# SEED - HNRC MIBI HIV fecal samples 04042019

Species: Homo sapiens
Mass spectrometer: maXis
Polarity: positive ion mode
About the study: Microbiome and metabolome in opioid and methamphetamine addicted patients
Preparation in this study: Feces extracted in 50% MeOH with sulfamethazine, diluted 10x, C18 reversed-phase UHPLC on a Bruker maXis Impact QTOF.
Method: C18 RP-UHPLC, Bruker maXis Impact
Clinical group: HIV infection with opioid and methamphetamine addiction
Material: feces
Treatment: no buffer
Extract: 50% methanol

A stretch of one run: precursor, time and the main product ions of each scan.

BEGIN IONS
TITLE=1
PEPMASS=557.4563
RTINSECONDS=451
81.069 30
95.085 57
107.085 18
109.100 76
119.085 15
121.100 21
123.115 63
133.100 23
135.116 17
137.131 20
147.116 26
149.132 22
173.131 19
175.147 13
223.167 14
277.215 17
279.231 100
280.234 23
291.232 16
305.245 13
331.263 18
557.457 72
END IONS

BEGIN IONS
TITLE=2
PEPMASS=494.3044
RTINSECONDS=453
98.982 4
112.049 100
135.117 4
155.009 14
265.250 12
END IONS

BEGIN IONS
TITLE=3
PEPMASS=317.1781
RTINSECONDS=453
81.069 8
93.069 7
95.085 13
97.965 5
110.973 16
124.989 5
128.986 7
135.113 6
142.994 7
153.025 6
209.082 6
237.115 5
248.103 7
249.109 5
261.117 7
266.114 7
317.177 100
END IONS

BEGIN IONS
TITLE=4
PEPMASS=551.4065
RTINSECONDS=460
191.103 100
192.105 9
549.249 4
551.407 31
END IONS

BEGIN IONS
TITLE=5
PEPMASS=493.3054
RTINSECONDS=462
86.096 3
98.984 3
112.050 3
137.134 3
147.064 2
155.009 8
238.083 4
277.214 3
284.154 2
285.165 2
299.190 3
307.265 6
308.264 3
309.245 6
344.185 6
395.291 8
396.300 3
441.215 6
490.293 3
491.300 4
493.305 100
END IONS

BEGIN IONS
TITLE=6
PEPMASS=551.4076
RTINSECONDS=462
191.103 100
192.105 10
424.380 5
549.252 5
551.406 32
END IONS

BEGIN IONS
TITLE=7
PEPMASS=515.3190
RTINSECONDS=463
158.058 7
277.214 18
278.218 13
309.242 15
316.189 7
363.170 11
466.291 80
467.297 67
468.296 8
499.471 6
512.300 26
513.300 23
513.353 22
515.320 100
END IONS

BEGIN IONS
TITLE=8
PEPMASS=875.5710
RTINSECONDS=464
307.262 1
308.267 1
875.572 100
END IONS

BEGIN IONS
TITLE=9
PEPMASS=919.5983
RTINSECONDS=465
120.080 1
177.113 1
307.264 1
308.268 1
919.599 100
END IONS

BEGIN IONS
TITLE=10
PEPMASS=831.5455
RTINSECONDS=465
307.263 1
831.545 100
END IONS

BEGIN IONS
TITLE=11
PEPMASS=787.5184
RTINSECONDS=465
787.519 100
END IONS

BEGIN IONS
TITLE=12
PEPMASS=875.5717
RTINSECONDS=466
307.263 1
308.265 1
875.572 100
END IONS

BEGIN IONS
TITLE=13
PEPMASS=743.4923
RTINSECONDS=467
743.492 100
END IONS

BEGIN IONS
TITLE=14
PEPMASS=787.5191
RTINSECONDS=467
787.518 100
END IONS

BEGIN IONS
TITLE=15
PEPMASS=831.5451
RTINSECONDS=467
308.263 1
831.544 100
END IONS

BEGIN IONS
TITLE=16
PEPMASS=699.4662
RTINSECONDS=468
699.466 100
END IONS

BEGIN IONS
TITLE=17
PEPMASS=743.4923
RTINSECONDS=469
308.268 1
743.493 100
END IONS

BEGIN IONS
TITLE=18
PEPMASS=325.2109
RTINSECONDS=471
81.031 5
84.089 5
91.053 5
95.083 11
97.100 9
119.085 6
121.098 6
122.106 5
133.098 10
136.119 5
147.115 11
149.131 7
153.127 5
161.133 6
277.223 5
325.211 100
END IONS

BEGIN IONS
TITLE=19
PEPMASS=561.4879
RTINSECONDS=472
81.069 29
83.085 42
95.084 56
97.100 53
109.100 43
111.116 33
121.100 32
123.116 36
133.100 43
135.116 33
147.116 53
149.131 39
161.131 47
163.147 40
165.126 29
175.148 37
179.142 31
189.162 30
245.226 100
263.236 84
543.475 28
561.488 80
END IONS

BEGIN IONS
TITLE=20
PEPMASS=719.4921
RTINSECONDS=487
140.067 1
142.027 1
146.094 1
166.085 1
335.254 6
336.253 2
337.266 1
403.280 1
404.308 1
405.165 1
405.329 1
406.327 1
717.382 1
719.493 100
END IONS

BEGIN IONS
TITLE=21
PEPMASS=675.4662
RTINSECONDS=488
122.025 1
165.090 4
251.068 4
265.112 1
283.263 1
335.256 2
362.230 1
635.412 1
637.442 1
655.460 1
672.443 2
672.538 1
673.435 2
673.461 2
673.590 1
675.466 100
END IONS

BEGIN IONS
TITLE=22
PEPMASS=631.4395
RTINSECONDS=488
247.130 3
251.125 6
295.194 3
313.202 1
317.202 1
321.235 1
331.216 1
333.210 1
335.220 2
349.196 6
350.197 1
351.215 3
352.225 1
613.447 1
628.454 2
629.437 22
631.440 100
END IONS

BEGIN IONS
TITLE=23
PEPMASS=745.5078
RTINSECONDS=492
309.278 1
745.508 100
END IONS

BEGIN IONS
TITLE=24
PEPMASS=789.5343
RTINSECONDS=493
184.070 1
309.278 1
310.283 1
448.296 1
786.526 1
787.550 2
789.534 100
END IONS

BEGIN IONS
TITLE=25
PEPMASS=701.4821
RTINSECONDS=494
701.482 100
END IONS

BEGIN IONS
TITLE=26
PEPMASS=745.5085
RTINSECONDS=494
745.508 100
END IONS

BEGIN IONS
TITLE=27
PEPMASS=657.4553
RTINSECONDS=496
221.113 1
235.131 1
251.124 2
261.146 1
263.124 1
265.139 2
327.226 2
337.177 1
339.181 1
341.207 3
347.216 1
351.225 2
377.242 20
378.244 3
655.449 2
657.455 100
END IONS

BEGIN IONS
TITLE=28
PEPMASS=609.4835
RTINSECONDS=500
327.227 100
328.230 20
END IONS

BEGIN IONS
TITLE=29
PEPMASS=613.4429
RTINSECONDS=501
317.208 3
327.227 40
328.230 42
329.234 6
333.203 2
335.219 20
336.223 5
611.431 8
613.443 100
END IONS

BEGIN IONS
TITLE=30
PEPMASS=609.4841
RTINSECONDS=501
327.227 100
328.230 22
335.220 7
END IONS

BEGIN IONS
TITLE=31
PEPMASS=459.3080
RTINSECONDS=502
95.084 6
137.096 5
159.100 4
165.090 100
166.091 4
205.122 6
335.259 5
413.341 4
459.308 70
END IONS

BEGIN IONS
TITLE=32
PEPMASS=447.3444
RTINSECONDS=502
140.064 1
149.094 1
165.091 6
166.091 2
167.072 1
167.103 3
169.025 1
205.116 2
427.358 1
445.330 4
447.344 100
END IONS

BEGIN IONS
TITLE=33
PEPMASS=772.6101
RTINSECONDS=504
161.132 6
255.210 33
256.213 7
555.477 7
665.552 13
666.555 6
694.578 23
695.580 10
712.589 100
713.592 52
714.595 12
754.599 14
755.602 7
772.610 77
END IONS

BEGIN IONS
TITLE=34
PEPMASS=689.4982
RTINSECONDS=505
147.118 1
161.130 1
279.228 1
280.233 1
295.150 1
295.223 1
335.216 1
337.234 2
337.270 1
353.233 1
354.233 1
357.273 1
358.279 1
381.298 1
409.261 1
410.257 1
627.455 1
661.390 1
686.468 2
686.518 1
687.476 5
689.496 100
END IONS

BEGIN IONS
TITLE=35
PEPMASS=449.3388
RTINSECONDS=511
168.098 8
187.038 5
446.352 5
447.343 65
449.341 100
END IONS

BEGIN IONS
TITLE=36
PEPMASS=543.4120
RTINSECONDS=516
95.086 4
120.965 2
203.068 3
233.088 3
376.393 5
394.397 2
399.385 2
540.474 4
541.387 4
543.413 100
END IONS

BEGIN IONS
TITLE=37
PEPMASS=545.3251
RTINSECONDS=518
133.104 5
165.090 14
252.272 6
270.277 12
376.391 33
377.400 5
394.406 8
530.399 6
542.490 8
542.520 7
543.412 100
543.494 10
545.324 79
END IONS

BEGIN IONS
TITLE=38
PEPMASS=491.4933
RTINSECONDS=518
277.262 14
278.268 7
291.279 21
292.278 4
380.352 17
381.358 8
411.193 4
473.484 100
474.490 33
475.489 10
488.339 4
489.359 10
489.398 5
491.495 57
END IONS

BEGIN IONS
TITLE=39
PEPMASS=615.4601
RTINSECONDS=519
279.229 1
317.207 5
318.211 1
319.224 2
333.202 2
335.220 20
336.223 4
337.198 1
337.232 4
338.236 1
597.446 1
612.445 1
613.338 1
613.445 12
615.459 100
END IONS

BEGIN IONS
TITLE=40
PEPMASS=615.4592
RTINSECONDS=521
317.207 5
318.209 1
319.223 1
335.219 33
336.220 7
337.230 2
613.443 9
615.459 100
END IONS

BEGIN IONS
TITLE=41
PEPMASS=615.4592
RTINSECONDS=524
317.208 6
335.219 52
336.222 11
337.228 2
613.443 16
615.459 100
END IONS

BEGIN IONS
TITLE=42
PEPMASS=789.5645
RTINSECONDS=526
397.272 3
398.274 1
415.282 4
416.287 1
445.327 2
446.330 1
787.546 2
789.565 100
END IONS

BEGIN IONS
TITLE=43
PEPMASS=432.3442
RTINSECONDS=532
105.067 4
109.100 12
111.076 3
112.998 4
120.083 3
131.083 4
135.115 4
147.116 4
151.075 8
165.090 5
169.025 10
179.001 4
185.130 4
191.107 11
289.247 4
411.367 4
412.365 3
430.379 4
430.443 12
432.346 100
END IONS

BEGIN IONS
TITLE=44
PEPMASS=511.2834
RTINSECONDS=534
142.937 100
144.937 5
256.260 16
257.268 4
283.262 13
284.268 4
469.330 5
END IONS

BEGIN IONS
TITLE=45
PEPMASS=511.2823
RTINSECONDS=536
142.937 100
187.035 6
256.265 11
257.269 6
283.262 14
469.323 6
END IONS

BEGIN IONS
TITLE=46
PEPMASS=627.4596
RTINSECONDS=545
203.102 1
261.145 2
275.198 1
317.209 2
331.223 2
335.210 1
346.208 1
347.220 8
348.223 1
349.234 18
350.238 5
351.247 4
355.073 1
357.276 2
542.008 2
611.459 1
624.031 8
624.456 2
625.033 2
625.442 21
625.558 1
627.459 100
END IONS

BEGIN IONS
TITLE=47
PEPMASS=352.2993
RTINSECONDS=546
135.081 1
142.062 6
143.072 5
144.078 7
156.080 16
157.086 2
158.089 1
170.099 3
184.109 1
198.128 2
199.134 1
212.142 1
350.337 1
352.300 100
END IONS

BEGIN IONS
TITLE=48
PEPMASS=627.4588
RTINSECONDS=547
115.086 7
203.102 3
217.038 3
223.063 3
317.208 11
329.208 5
331.223 12
335.220 4
347.218 41
348.224 10
349.235 4
351.250 6
355.069 4
357.067 3
365.315 4
366.302 4
624.033 35
624.433 5
625.044 6
625.445 53
625.558 4
627.458 100
END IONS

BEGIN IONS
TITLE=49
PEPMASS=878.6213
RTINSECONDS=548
252.268 19
264.268 100
265.272 20
272.258 8
282.279 14
506.493 18
507.497 7
518.494 57
519.496 22
520.506 10
536.504 78
537.507 32
538.509 6
860.611 15
861.614 8
END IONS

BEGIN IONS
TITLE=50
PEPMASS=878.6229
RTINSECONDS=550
252.268 19
264.268 100
265.271 18
272.257 7
282.279 16
506.494 22
507.497 7
518.494 60
519.497 23
520.507 10
536.504 84
537.508 35
538.511 6
860.609 15
861.612 9
END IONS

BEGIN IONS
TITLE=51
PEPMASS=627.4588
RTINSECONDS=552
115.085 3
333.202 2
335.222 2
337.234 3
347.218 34
348.224 8
349.234 6
350.236 2
351.250 7
352.253 1
624.034 13
624.460 2
625.037 3
625.445 20
625.547 2
627.460 100
END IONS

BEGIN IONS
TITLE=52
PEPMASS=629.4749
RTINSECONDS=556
319.225 2
331.226 4
335.218 2
337.237 3
347.222 2
349.234 32
350.238 8
351.249 8
626.445 2
627.459 31
629.476 100
END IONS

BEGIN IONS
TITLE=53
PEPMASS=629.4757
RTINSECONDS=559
319.223 2
331.224 6
349.234 45
350.238 10
351.245 2
627.458 20
629.475 100
END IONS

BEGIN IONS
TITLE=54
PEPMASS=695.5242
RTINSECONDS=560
164.070 1
262.253 2
277.215 1
308.258 1
319.224 2
321.241 2
323.254 2
335.217 1
337.240 1
349.232 3
356.270 1
395.255 3
551.520 1
560.502 1
629.477 5
630.474 2
678.578 1
679.586 1
692.487 1
692.592 1
693.506 12
695.522 100
END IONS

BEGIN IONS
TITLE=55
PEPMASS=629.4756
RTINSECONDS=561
331.224 4
347.218 3
349.234 36
350.237 7
351.245 2
627.458 15
629.475 100
END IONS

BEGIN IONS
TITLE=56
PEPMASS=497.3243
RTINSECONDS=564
93.066 2
95.084 2
187.034 4
215.105 3
256.264 2
324.271 4
325.270 4
478.461 4
497.322 100
END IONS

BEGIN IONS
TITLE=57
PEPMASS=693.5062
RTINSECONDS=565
142.938 4
177.164 3
189.163 3
262.249 6
280.260 3
285.257 9
321.245 12
333.227 3
357.277 8
358.283 4
395.258 4
435.294 3
550.522 11
551.534 3
677.512 3
678.582 8
690.532 5
690.577 9
691.495 6
691.534 10
691.602 6
693.510 100
END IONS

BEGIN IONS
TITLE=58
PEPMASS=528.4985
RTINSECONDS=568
83.085 6
95.083 10
142.938 7
224.236 7
226.253 7
238.254 9
240.232 10
240.268 6
242.247 13
252.269 32
253.271 7
256.264 14
270.278 66
271.280 12
288.290 8
294.280 6
312.286 6
492.477 41
493.483 14
510.488 100
511.490 44
512.490 8
END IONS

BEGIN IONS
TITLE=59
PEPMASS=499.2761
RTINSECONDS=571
95.084 7
270.278 21
271.280 11
284.296 10
496.505 11
497.364 34
499.274 100
END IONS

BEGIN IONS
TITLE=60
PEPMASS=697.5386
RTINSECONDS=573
264.269 1
321.237 1
323.255 9
324.260 2
357.281 1
397.271 2
398.276 1
678.582 1
694.512 1
695.521 4
697.538 100
END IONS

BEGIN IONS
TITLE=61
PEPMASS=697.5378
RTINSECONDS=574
321.239 19
322.243 3
323.255 10
695.522 63
697.538 100
END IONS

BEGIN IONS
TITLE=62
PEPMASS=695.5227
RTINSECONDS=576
321.240 35
322.243 7
323.249 1
695.523 100
END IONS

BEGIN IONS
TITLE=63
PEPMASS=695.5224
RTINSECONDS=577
264.268 2
321.240 36
322.244 7
695.523 100
END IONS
